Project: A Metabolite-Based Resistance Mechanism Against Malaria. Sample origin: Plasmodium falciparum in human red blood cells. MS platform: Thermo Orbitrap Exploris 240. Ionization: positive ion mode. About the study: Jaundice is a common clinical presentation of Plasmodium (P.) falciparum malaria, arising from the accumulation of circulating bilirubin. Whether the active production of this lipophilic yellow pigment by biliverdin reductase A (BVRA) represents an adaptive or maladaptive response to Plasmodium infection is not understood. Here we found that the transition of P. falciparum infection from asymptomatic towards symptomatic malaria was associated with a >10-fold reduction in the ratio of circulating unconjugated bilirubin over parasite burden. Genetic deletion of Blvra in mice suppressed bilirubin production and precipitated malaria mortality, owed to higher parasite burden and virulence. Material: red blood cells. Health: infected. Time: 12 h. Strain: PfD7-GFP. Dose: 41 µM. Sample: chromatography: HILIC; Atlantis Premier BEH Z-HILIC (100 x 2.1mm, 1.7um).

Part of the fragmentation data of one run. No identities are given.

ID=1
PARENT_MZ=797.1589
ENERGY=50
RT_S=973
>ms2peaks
767.444,"100"
553.317,"94"
577.984,"80"

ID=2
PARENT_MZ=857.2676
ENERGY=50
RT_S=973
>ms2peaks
725.934,"100"
854.021,"62"
583.130,"56"
526.033,"53"
594.150,"48"

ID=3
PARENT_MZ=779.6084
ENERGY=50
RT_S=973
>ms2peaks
726.936,"100"

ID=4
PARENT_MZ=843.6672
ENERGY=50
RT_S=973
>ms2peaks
767.442,"100"
843.674,"67"
654.357,"63"
406.229,"56"
768.460,"51"
792.411,"50"

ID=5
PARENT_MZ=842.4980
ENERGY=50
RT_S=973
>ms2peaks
739.060,"100"
670.426,"90"

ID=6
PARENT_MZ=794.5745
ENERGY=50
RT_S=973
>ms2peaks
110.072,"100"
656.301,"91"
317.083,"83"
283.228,"77"

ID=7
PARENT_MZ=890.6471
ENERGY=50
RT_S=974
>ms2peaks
654.357,"100"
767.446,"80"
820.465,"64"
553.312,"53"

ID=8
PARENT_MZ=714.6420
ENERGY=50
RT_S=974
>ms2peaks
513.769,"100"

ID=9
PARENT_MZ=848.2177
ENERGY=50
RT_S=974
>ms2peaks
110.071,"100"
129.102,"37"
120.081,"32"
94.017,"13"

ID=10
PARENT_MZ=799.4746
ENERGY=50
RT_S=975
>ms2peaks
654.363,"100"

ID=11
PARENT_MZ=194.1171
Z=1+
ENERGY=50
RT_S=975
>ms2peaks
135.044,"100"
194.118,"58"
107.049,"34"
58.065,"16"
48.049,"11"

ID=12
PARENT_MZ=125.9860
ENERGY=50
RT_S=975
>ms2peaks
108.044,"100"
84.960,"47"
70.030,"42"
104.909,"37"

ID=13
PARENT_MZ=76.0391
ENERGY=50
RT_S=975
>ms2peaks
76.039,"100"
56.774,"49"
42.169,"48"
58.065,"46"
71.239,"46"

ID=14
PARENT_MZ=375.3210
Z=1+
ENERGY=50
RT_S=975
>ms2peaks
152.484,"100"
103.772,"97"
53.355,"82"
63.090,"81"

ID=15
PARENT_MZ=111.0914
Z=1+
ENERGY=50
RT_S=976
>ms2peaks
111.092,"100"
70.065,"17"

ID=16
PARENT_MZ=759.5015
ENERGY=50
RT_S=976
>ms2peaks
416.252,"100"
654.363,"99"

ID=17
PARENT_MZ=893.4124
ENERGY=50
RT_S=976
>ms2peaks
654.359,"100"
767.446,"75"
825.770,"63"
507.268,"59"

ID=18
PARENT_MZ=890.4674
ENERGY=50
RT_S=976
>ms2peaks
767.435,"100"
768.435,"75"
748.670,"66"
887.812,"50"
569.010,"46"

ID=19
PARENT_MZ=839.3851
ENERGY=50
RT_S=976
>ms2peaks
110.071,"100"
120.081,"63"
228.426,"60"
129.103,"56"
308.532,"41"

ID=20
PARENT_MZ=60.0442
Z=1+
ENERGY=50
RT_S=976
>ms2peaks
60.044,"100"
43.018,"33"
42.034,"2"

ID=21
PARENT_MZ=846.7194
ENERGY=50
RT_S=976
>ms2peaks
110.071,"100"
129.102,"38"
120.081,"23"
136.076,"13"

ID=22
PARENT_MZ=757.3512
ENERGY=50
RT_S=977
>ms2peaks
634.604,"100"
690.386,"99"
485.556,"85"
681.412,"83"
686.248,"82"
450.814,"82"
470.862,"81"
573.433,"81"
513.029,"78"
565.131,"78"

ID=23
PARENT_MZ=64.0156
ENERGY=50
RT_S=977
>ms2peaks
48.237,"100"
45.333,"97"
46.253,"95"
56.344,"90"
51.699,"90"
42.159,"89"
54.977,"88"
58.610,"87"
40.655,"87"
53.929,"84"

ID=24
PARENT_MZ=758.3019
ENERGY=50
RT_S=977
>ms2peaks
110.072,"100"
84.081,"44"
688.371,"39"
129.102,"32"
380.134,"32"
86.096,"31"
499.591,"31"
120.081,"30"

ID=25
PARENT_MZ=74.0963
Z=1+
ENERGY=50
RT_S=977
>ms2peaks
74.096,"100"
46.065,"10"

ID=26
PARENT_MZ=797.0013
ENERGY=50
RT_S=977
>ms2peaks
767.450,"100"
553.308,"96"
596.304,"75"
538.220,"66"

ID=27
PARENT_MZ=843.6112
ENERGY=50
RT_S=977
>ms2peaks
767.449,"100"
654.352,"57"

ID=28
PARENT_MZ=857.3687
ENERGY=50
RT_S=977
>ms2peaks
725.928,"100"
789.973,"62"
854.515,"49"
421.589,"42"

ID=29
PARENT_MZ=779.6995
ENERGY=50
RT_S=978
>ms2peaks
743.243,"100"
570.295,"99"

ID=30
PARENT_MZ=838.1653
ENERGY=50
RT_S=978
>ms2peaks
110.071,"100"
109.970,"67"
301.192,"62"
90.999,"61"
